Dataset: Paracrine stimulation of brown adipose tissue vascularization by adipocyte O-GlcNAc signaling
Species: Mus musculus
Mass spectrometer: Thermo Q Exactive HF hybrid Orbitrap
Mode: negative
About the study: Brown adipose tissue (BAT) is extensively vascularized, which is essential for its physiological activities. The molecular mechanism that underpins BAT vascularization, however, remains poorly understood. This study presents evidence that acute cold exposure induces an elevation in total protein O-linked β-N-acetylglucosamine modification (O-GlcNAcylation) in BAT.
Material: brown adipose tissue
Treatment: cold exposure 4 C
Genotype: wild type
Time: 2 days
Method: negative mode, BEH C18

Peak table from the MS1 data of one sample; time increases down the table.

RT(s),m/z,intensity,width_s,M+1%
619,468.182,4.4e4,5,-
619,284.255,4.1e4,3,-
619,233.155,3.5e4,24,-
619,264.168,3.0e4,4,-
619,185.082,2.8e4,170,-
619,127.040,1.6e4,22,-
619,558.334,6.3e4,2,-
619,626.321,2.8e4,2,-
619,596.372,2.1e4,5,-
619,180.985,1.7e4,6,-
620,616.286,1.2e5,3,29
620,120.079,9.5e4,3,-
620,134.047,3.4e4,170,-
620,173.118,2.3e4,52,-
620,199.134,1.4e4,153,-
621,684.274,4.2e4,3,-
621,451.343,3.1e4,3,-
621,279.224,2.3e4,11,-
621,114.056,2.0e4,83,-
621,565.288,1.9e4,3,-
621,267.233,1.7e4,17,-
621,269.248,1.0e5,4,17
621,366.226,8.2e4,5,-
621,585.357,3.8e4,4,28
621,539.351,2.5e4,3,-
622,319.264,2.6e4,4,-
622,339.207,1.5e4,4,-
622,337.236,1.5e4,3,-
623,594.377,5.3e4,3,33
623,347.220,2.0e4,5,-
623,820.565,1.4e4,10,-
624,506.325,8.2e4,3,27
624,967.573,2.4e4,10,-
624,279.226,2.1e4,8,-
624,580.495,1.6e4,7,48
625,833.520,4.2e4,8,60
626,375.252,3.1e5,4,23
626,403.264,1.9e5,3,27
626,392.242,9.0e4,4,23
626,443.239,8.1e4,4,22
626,407.188,3.1e4,20,24
626,639.540,1.7e4,4,-
626,469.265,7.3e4,4,18
626,76.817,4.0e4,4,-
626,465.318,3.5e4,3,-
626,353.270,3.4e4,4,21
626,511.226,3.1e4,4,29
626,637.519,2.0e4,3,-
626,365.223,1.7e4,4,-
626,655.422,1.6e4,3,-
626,579.214,1.5e4,4,-
627,269.248,1.1e5,3,13
627,337.236,2.2e4,3,-
628,357.280,3.4e5,4,20
628,669.579,2.6e5,4,44
628,659.551,1.7e5,4,44
628,686.571,7.9e4,4,43
628,774.531,2.9e4,7,50
628,165.041,2.5e4,3,-
628,623.574,1.7e4,3,-
628,425.267,1.5e4,3,-
628,279.242,1.4e4,12,-
630,372.312,9.0e4,3,19
630,475.338,2.1e4,3,-
630,362.283,1.7e4,3,-
631,883.537,7.7e4,7,47
631,174.002,3.9e4,16,-
631,896.566,1.4e4,10,-
632,279.226,1.7e4,11,-
632,464.314,3.4e5,3,23
632,532.301,3.8e4,3,-
632,600.290,1.5e4,3,-
633,459.326,1.5e5,4,34
633,363.252,1.0e5,4,22
633,505.331,8.9e4,4,32
633,380.242,3.6e4,4,25
634,137.024,4.2e4,171,-
634,431.239,2.2e4,4,-
634,582.378,2.1e4,3,-
634,499.226,1.7e4,4,-
634,898.559,1.6e4,5,54
634,341.270,1.4e4,4,-
634,810.510,1.4e4,7,-
634,447.332,1.4e4,3,-
634,477.343,3.8e4,4,27
635,443.247,2.2e5,4,19
635,479.223,1.4e4,2,-
635,489.252,1.3e4,2,-
635,736.494,4.5e4,10,49
635,379.280,1.7e4,18,-
635,192.971,1.6e4,13,-
635,172.098,1.3e4,54,-
636,165.979,2.8e5,25,-
636,403.306,2.4e5,4,20
636,367.244,1.1e5,6,17
636,328.945,4.0e4,16,-
636,421.299,1.4e4,11,-
636,116.921,1.4e4,49,-
637,288.953,1.2e5,51,-
637,452.922,3.0e4,48,-
